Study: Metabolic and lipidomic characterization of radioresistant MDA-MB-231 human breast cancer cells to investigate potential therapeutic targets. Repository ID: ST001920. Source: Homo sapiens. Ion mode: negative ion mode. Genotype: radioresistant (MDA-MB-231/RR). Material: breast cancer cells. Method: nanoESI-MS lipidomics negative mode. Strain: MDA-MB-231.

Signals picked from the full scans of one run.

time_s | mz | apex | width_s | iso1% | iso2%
38 | 836.6 | 3.7e3 | 3 | 59 | -
38 | 883.6 | 2.6e3 | 9 | - | -
38 | 606.7 | 6.0e3 | 6 | - | -
38 | 578.1 | 5.9e3 | 6 | - | -
38 | 568.1 | 4.6e3 | 6 | - | -
38 | 534.2 | 3.9e3 | 5 | - | -
38 | 577.0 | 3.7e3 | 6 | - | -
38 | 834.4 | 3.6e3 | 2 | - | -
38 | 819.5 | 6.2e3 | 1 | 39 | -
38 | 560.4 | 5.5e3 | 3 | - | -
38 | 807.1 | 5.1e3 | 3 | - | -
38 | 818.3 | 4.9e3 | 4 | - | -
38 | 863.6 | 4.8e3 | 4 | - | -
38 | 634.0 | 3.3e3 | 3 | - | -
38 | 1052.9 | 3.1e3 | 2 | 53 | -
38 | 1086.5 | 3.0e3 | 5 | - | -
38 | 1014.6 | 2.6e3 | 7 | - | -
38 | 580.2 | 4.7e3 | 4 | - | -
38 | 552.2 | 3.9e3 | 11 | 54 | -
38 | 632.6 | 3.7e3 | 1 | - | -
38 | 1066.9 | 3.4e3 | 25 | - | -
38 | 861.5 | 3.2e3 | 6 | - | -
38 | 886.6 | 6.3e3 | 3 | 88 | -
38 | 567.1 | 5.6e3 | 9 | - | -
38 | 579.7 | 3.4e3 | 2 | - | -
39 | 566.4 | 6.7e3 | 1 | - | -
39 | 718.6 | 5.9e3 | 7 | - | -
39 | 748.5 | 5.8e3 | 2 | - | -
39 | 750.5 | 3.8e3 | 4 | - | -
39 | 722.5 | 3.6e3 | 7 | - | -
39 | 766.6 | 3.6e3 | 5 | 57 | -
39 | 597.8 | 3.3e3 | 17 | - | -
39 | 832.8 | 3.3e3 | 9 | - | -
39 | 567.7 | 2.9e3 | 2 | - | -
39 | 821.3 | 2.8e3 | 3 | - | -
39 | 806.9 | 6.4e3 | 4 | - | -
39 | 581.7 | 3.4e3 | 6 | - | -
39 | 833.3 | 3.0e3 | 10 | - | -
39 | 833.8 | 2.9e3 | 3 | - | -
39 | 716.5 | 2.9e3 | 14 | - | -
39 | 775.3 | 2.8e3 | 2 | - | -
39 | 579.9 | 2.5e3 | 1 | - | -
39 | 539.0 | 5.6e3 | 8 | - | -
39 | 1039.4 | 2.8e3 | 6 | - | -
39 | 583.7 | 6.5e3 | 6 | - | -
39 | 560.5 | 5.6e3 | 4 | - | -
39 | 596.3 | 5.5e3 | 3 | - | -
39 | 597.3 | 4.0e3 | 6 | - | -
39 | 605.1 | 2.8e3 | 3 | - | -
39 | 616.1 | 5.9e3 | 7 | - | -
39 | 591.2 | 3.1e3 | 3 | - | -
39 | 819.7 | 2.9e3 | 1 | - | -
39 | 761.4 | 6.4e3 | 10 | - | -
39 | 789.6 | 5.3e3 | 3 | - | -
39 | 759.2 | 4.4e3 | 5 | - | -
39 | 745.5 | 3.2e3 | 7 | - | -
39 | 552.4 | 3.1e3 | 3 | - | -
39 | 1070.6 | 2.7e3 | 9 | - | -
39 | 884.6 | 2.6e3 | 1 | - | -
39 | 613.1 | 5.4e3 | 5 | - | -
39 | 784.1 | 5.4e3 | 8 | - | -
39 | 568.4 | 4.8e3 | 2 | - | -
39 | 1066.4 | 3.8e3 | 18 | 97 | -
39 | 598.2 | 3.1e3 | 4 | - | -
39 | 1069.2 | 2.6e3 | 3 | 74 | -
39 | 812.4 | 2.6e3 | 6 | - | -
39 | 842.3 | 2.5e3 | 6 | - | -
39 | 804.4 | 2.5e3 | 4 | - | -
39 | 577.5 | 4.4e3 | 5 | - | -
39 | 886.8 | 4.3e3 | 1 | - | -
39 | 559.7 | 3.7e3 | 2 | - | -
39 | 863.6 | 3.5e3 | 6 | - | -
39 | 636.1 | 3.4e3 | 3 | - | -
39 | 831.3 | 3.1e3 | 5 | - | -
40 | 590.1 | 4.7e3 | 9 | - | -
40 | 614.1 | 4.6e3 | 5 | - | -
40 | 640.1 | 3.1e3 | 9 | - | -
40 | 1041.6 | 2.9e3 | 2 | - | -
40 | 766.2 | 2.7e3 | 1 | - | -
40 | 568.2 | 4.6e3 | 3 | 57 | -
40 | 557.6 | 4.1e3 | 3 | - | -
40 | 630.2 | 4.1e3 | 6 | - | -
40 | 835.6 | 4.0e3 | 8 | - | -
40 | 551.3 | 4.0e3 | 3 | - | -
40 | 593.4 | 3.5e3 | 10 | - | -
40 | 598.0 | 3.5e3 | 14 | - | -
40 | 1068.4 | 3.1e3 | 6 | - | -
40 | 764.4 | 3.0e3 | 4 | - | -
40 | 1036.5 | 2.9e3 | 8 | - | -
40 | 508.2 | 2.7e3 | 6 | - | -
40 | 636.6 | 2.7e3 | 6 | - | -
40 | 722.3 | 2.6e3 | 5 | 74 | -
40 | 510.5 | 2.5e3 | 2 | - | -
40 | 774.7 | 2.5e3 | 1 | - | -
40 | 588.0 | 5.1e3 | 7 | - | -
40 | 540.0 | 4.0e3 | 6 | - | -
40 | 575.7 | 3.7e3 | 1 | - | -
40 | 551.1 | 3.5e3 | 9 | - | -
40 | 552.1 | 3.4e3 | 5 | - | -
40 | 1065.5 | 3.3e3 | 7 | - | -
